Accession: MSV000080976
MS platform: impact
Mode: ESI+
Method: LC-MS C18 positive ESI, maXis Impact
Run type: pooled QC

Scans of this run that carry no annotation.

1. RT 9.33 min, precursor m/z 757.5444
s, above 30% of base peak: 175.137 117.094 447.292 698.462 233.178 563.377 505.333 698.128 389.253 698.795 157.124 115.078
m, 10-30%: 87.047 679.455 108.090 621.424 506.335 99.085 737.500 699.140 133.090 89.064 371.236 177.116 754.763 166.094 448.296 331.208 144.081 159.144 755.009 570.370 754.504 176.140 564.386 186.124

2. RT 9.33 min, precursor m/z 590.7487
s, above 30% of base peak: 117.096 587.879 447.293 588.140 588.378 435.259 563.375 389.254 115.079 133.089 108.091
m, 10-30%: 89.064 493.294 175.138 331.214 177.115 505.339 588.638 157.123 371.246 233.177 588.566 377.217 551.349 284.824 588.876 166.130 273.182 552.347

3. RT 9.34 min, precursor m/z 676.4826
s, above 30% of base peak: 673.770 673.434 674.103 674.441
m, 10-30%: 117.094 133.090 673.079 99.085 654.103 115.081 157.127 233.180 433.266 674.776 447.295 654.432 175.137 621.420 520.328 389.254 89.064 505.337 491.305 177.118 563.374 673.708 87.048
w, below 10%: 393.211 674.214 469.289 619.407 331.212 567.337 654.774 440.281 498.305

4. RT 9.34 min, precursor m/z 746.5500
s, above 30% of base peak: 744.847 117.095 447.295 505.336
m, 10-30%: 175.136 389.253 563.377 621.419 679.457 737.500 233.176 115.079 157.124 313.201 331.209
w, below 10%: 622.421 738.505 564.379 448.298 99.083 561.358 506.345 743.485 371.243 186.127 157.109 680.458 133.090 87.049 445.279 429.282 118.100 742.829 693.114 744.504 215.163

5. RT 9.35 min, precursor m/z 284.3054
s, above 30% of base peak: 266.286 84.086 83.090
m, 10-30%: 70.070 97.105

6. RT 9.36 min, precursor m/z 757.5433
s, above 30% of base peak: 117.095 505.335 175.136 447.295 698.466 621.421 389.251 115.080 563.374 99.085 698.123 157.126 737.502 679.462 133.088 233.179 186.129 698.794
m, 10-30%: 331.214 371.241 157.107 738.501 108.089 754.753 166.094 313.202 755.124 506.342

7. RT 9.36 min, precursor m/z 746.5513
s, above 30% of base peak: 744.847 447.294 117.094 505.336 389.252 175.136
m, 10-30%: 563.376 621.417 679.457 157.125 157.106 737.502 331.211 99.085 564.381 186.128 233.178 448.300 115.078 506.341 313.198
w, below 10%: 738.508 622.424 371.240 133.089 680.463 619.405 445.276 87.049 390.256 429.282 118.097 561.363 255.160 744.479 503.326

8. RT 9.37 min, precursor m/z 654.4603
s, above 30% of base peak: 117.095 133.091 651.412 651.742 175.137 177.114 447.296 87.049 389.254 625.374 108.090 419.265 157.124 505.328 563.374 115.081 623.395 652.084 477.313 349.186
m, 10-30%: 405.245 197.116 468.295 454.273 445.281

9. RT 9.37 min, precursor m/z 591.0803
s, above 30% of base peak: 588.133 447.294 117.096 389.252 588.376 589.415 505.344 157.128 133.086 186.131 157.105 493.306 395.240 99.083 503.320 175.134
m, 10-30%: 588.627 439.788 419.224 371.246 424.264 482.291

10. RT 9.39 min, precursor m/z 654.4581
s, above 30% of base peak: 117.094 389.250 115.079 447.292 175.137 177.117 505.336 89.065 393.209 621.415 99.085 157.127 380.249 625.380 509.299 483.304
m, 10-30%: 133.091 563.378 651.417 87.047 451.251 429.285 454.290 491.312 305.158 506.336

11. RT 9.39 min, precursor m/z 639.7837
s, above 30% of base peak: 637.684 637.430 115.079 637.934 117.095 133.087 638.183 175.137 636.741 389.248 233.179 87.048 551.343 157.123 581.363
m, 10-30%: 636.420 505.328 361.220 99.084 447.288 635.909 637.184 637.071 537.329 507.312 177.117 565.355 461.291 636.167 636.936

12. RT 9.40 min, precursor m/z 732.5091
s, above 30% of base peak: 117.094 115.079 175.136 554.516 157.127 108.090 729.500 729.004 87.048 99.084
m, 10-30%: 137.112 233.177 447.293 563.370 133.089 678.444 678.108 505.331 572.525 166.131 729.734 282.282 389.255 177.116 300.291 729.246 730.446 621.426 678.777 625.381 331.213 403.251

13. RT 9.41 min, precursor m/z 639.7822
s, above 30% of base peak: 637.683 637.435 637.933 117.095 175.135 638.182 447.292 505.336 108.089 133.089 563.374 389.249
m, 10-30%: 349.185 523.311 233.178 465.270 581.352 157.125 99.084 115.080 255.157 186.128 636.417 177.115 407.225 636.165 313.201 621.421 521.326 636.682 439.283

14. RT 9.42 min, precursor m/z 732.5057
s, above 30% of base peak: 117.095 99.085 233.177 175.137 115.079 729.499 108.090 87.049 157.126 133.089 728.996 729.235 678.446 678.111 447.293
m, 10-30%: 389.253 505.339 137.111 730.000 166.133 177.116 89.065 144.081 679.452 678.773 563.373 438.294 717.806 429.283 463.290 186.128 447.255 496.333 349.185 717.481 313.203

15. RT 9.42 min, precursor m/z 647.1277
s, above 30% of base peak: 644.087 644.420 117.095 644.757 447.285 175.136 505.328 563.379 389.243 645.085
m, 10-30%: 418.256 349.185 371.238 645.497 624.754 99.085 645.423 621.425 313.199 87.049 115.078 331.206 429.285 625.088 564.383 438.281 476.304 433.277 89.063 419.265 445.281

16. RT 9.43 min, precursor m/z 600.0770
s, above 30% of base peak: 87.049 175.136 447.290 389.253 157.126 117.094 89.066 477.282 505.328 563.372 581.387 598.414 99.085

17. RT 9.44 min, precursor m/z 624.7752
s, above 30% of base peak: 622.030
m, 10-30%: 623.032 540.007
w, below 10%: 117.094

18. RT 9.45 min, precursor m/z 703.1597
s, above 30% of base peak: 117.095 115.079 133.090 648.762 700.778 175.134 700.453 184.076 177.115
m, 10-30%: 649.094 108.090 623.412 700.103 89.062 99.085 648.109 461.282 505.331 701.439 479.293 654.430 683.417 87.046 699.976 186.127 451.250 685.218 157.128

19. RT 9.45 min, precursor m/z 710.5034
s, above 30% of base peak: 707.463 707.793 708.130 708.463 654.099 707.224
m, 10-30%: 654.430 117.095 654.774 175.137 706.982 648.441 133.090 708.792 707.982 233.178 688.791 115.079 177.114 688.459
w, below 10%: 505.333 447.288 144.080 393.210 89.063 87.049 389.250 99.084 157.126 519.323 648.772 708.237 648.110 688.117 707.135 361.222

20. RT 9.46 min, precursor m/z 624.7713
s, above 30% of base peak: 622.030
m, 10-30%: 623.033
w, below 10%: 540.005 117.095 175.137 99.085 621.420 477.989

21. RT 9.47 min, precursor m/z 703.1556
s, above 30% of base peak: 117.096 133.089 157.126 175.136 700.783 649.091 89.064 99.083 700.439 115.080 233.176 648.764 144.080
m, 10-30%: 447.295 108.090 667.417 654.435 391.231 177.114 701.119 625.365 648.450 361.221 563.378

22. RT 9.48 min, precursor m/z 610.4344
s, above 30% of base peak: 117.094 175.136 435.261 87.048 505.339 99.084 389.253 157.126 137.111 563.376 108.090 115.079 447.294 177.115 255.158 133.089 493.303
m, 10-30%: 377.220 507.333 319.172 551.345 390.257 233.177

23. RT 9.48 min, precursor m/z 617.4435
s, above 30% of base peak: 615.067 614.735 117.095 615.405 389.257 175.136 377.218 447.295 615.741 133.091 87.048 157.126 540.012 432.270 490.315 505.339 563.379
m, 10-30%: 403.255 614.396 99.084 614.146 380.248 461.292 409.270 233.177 432.779 115.080 433.275 151.088 81.037 157.108 435.257 319.174 403.758 613.899 89.063

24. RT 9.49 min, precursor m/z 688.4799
s, above 30% of base peak: 685.464 684.969 685.215 117.096 685.715 175.134 177.115 686.111 99.085 115.079 89.064
m, 10-30%: 593.390 133.091 377.218 87.048 233.180 157.124 389.249 449.276 151.087 667.418 108.091 686.748 419.264 447.291 363.206 609.387 686.408 289.166 421.246 551.333 505.333 391.230 639.416 521.329

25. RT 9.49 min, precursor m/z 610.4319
s, above 30% of base peak: 117.095 447.294 505.332 389.250 115.080 435.254 233.178 493.300 99.083 319.175 108.090 175.135 551.343 377.214 563.379 137.110 371.241 410.259
m, 10-30%: 433.279 313.202 331.214 87.048 133.090 333.191

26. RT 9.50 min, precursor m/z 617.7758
s, above 30% of base peak: 389.255 175.134 540.008 117.095 133.089 615.400 615.070 447.293 432.272 614.740 505.335 377.216 157.126 438.286 371.246 89.065 433.280 351.235 461.290 115.079 548.357 519.338 490.316 157.110 409.275 374.228 186.125 563.383 233.176 177.117 151.088 87.049
m, 10-30%: 558.016 614.407 477.987 319.175

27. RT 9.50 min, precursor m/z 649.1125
s, above 30% of base peak: 117.094 505.334 625.087 563.376 389.252 175.138 447.292 621.422 625.416 99.083 646.421 87.048 496.330 186.129 624.744 647.437 313.203 89.064 157.124 115.080 157.109 331.208 476.304
m, 10-30%: 233.176 108.088 255.156 409.771

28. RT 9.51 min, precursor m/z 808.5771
s, above 30% of base peak: 117.094 805.194 175.134 804.858 447.293 805.520 99.084 781.529 157.125 805.863
m, 10-30%: 389.253 313.204 621.414 563.376 679.461 505.331 665.443 115.079 186.130 756.834 751.496 756.494 806.181 751.834 781.183 375.239 81.036 491.317 549.370 724.491

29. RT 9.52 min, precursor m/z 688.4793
s, above 30% of base peak: 684.961 685.215 685.459 685.711 115.078 175.136 117.095 133.089 389.250 505.328 685.968
m, 10-30%: 99.084 157.125 177.115 419.261 447.285 686.741 108.090 533.344 686.116 233.181 89.063 437.239 374.225 87.049 432.270 556.350 186.126 393.212 681.442 686.442

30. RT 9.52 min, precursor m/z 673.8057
s, above 30% of base peak: 672.188 671.932 117.094 670.756 175.137 671.091
m, 10-30%: 671.431 99.084 87.049 670.691 133.090 157.125 115.079 233.179 463.287 89.063 391.230 670.449 670.947 505.335 507.312 509.289 447.291 565.362 475.305 672.092 361.222 389.256 537.328

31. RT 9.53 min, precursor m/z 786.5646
s, above 30% of base peak: 117.095 175.136 447.296 389.253 505.334 563.378 679.458 766.175 621.415 766.843 233.177 157.125 737.498 732.478 732.152 115.079 186.127 732.821 680.465 766.511
m, 10-30%: 87.048 215.149 622.418 564.379 157.110 733.157 331.205 727.473 108.090 313.198 727.142

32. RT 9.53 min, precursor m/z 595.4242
s, above 30% of base peak: 142.942 117.094 108.090 447.296 391.235 157.126 175.135 389.253 99.085 505.339 449.278 507.310 331.212 137.111 592.141 87.049 591.889 371.241 133.088 233.173 563.386
m, 10-30%: 275.150 79.070 592.376 487.328 347.211 565.357 448.294 177.114 333.190 291.218 564.382 506.344

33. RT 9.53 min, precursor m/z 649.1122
s, above 30% of base peak: 117.095 447.293 624.756 389.250 625.078 175.137 87.047 157.124 133.088 505.330 371.242 99.084
m, 10-30%: 115.081 144.081 439.770 438.288 563.373 646.657 233.180 445.281 432.269 482.285 186.126

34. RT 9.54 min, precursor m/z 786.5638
s, above 30% of base peak: 447.292 117.094 389.253 563.375 621.417 679.461 505.337 175.135 766.175 737.501 186.127 233.179 157.108 766.512 157.125 506.341 766.844 448.293 99.084 784.813
m, 10-30%: 732.151

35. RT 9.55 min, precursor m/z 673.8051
s, above 30% of base peak: 672.183 117.094 671.937 175.136 99.085 447.295 87.049 133.089 108.090 625.379 670.702 115.079 671.102 233.178 157.128 667.425
m, 10-30%: 671.430 389.250 433.270 621.414 504.329 670.444 505.335 349.185 371.243 157.109 670.764 419.258

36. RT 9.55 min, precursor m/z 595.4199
s, above 30% of base peak: 142.941 505.333 447.292 117.094 389.254 391.232 175.137 563.376 133.089 313.198 115.079 87.050 99.084
m, 10-30%: 108.091 157.126 449.279 592.132 446.297 333.189 593.388 371.238 463.288 448.299 475.302 79.071 507.303 545.375 81.038 347.206 592.386

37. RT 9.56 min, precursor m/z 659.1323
s, above 30% of base peak: 175.136 117.095 656.088 656.424 133.089 87.048 639.420 233.174 108.088 505.336 157.125 389.252 656.754
m, 10-30%: 446.291 447.295 177.116 651.431 115.079 419.260 99.084 623.398 477.309 433.278 173.102 424.276 581.349

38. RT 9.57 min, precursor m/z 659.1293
s, above 30% of base peak: 175.138 117.094 87.048 157.127 447.296 133.090 99.085 656.415 115.079 108.089 361.222 389.250 439.283 523.304 405.241 651.438 349.183 621.422 137.111 233.178 581.361 477.300 177.118 656.761

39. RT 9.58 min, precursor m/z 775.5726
s, above 30% of base peak: 447.294 117.095 505.337 175.136 389.252 621.421 679.462 563.379 737.501 186.128 115.079
m, 10-30%: 157.124 331.210 157.108 751.834 233.177 622.425 460.303 503.319 313.201 752.171 717.810 564.382 738.507 99.085 680.464 506.338 431.283 751.500 619.404 390.255 448.294 496.336 467.316 717.477 561.363

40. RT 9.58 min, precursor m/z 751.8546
s, above 30% of base peak: 117.095 175.136 697.463 157.127 447.294 233.179 177.116 108.089 137.113 438.292 621.421 563.377 99.084 133.089 87.048 186.130 748.820 115.078 166.133 697.792
m, 10-30%: 389.246 496.336 692.470 749.145 505.325 695.460 698.128 679.455 157.108 737.157 497.321 737.506 749.505 419.260 468.301
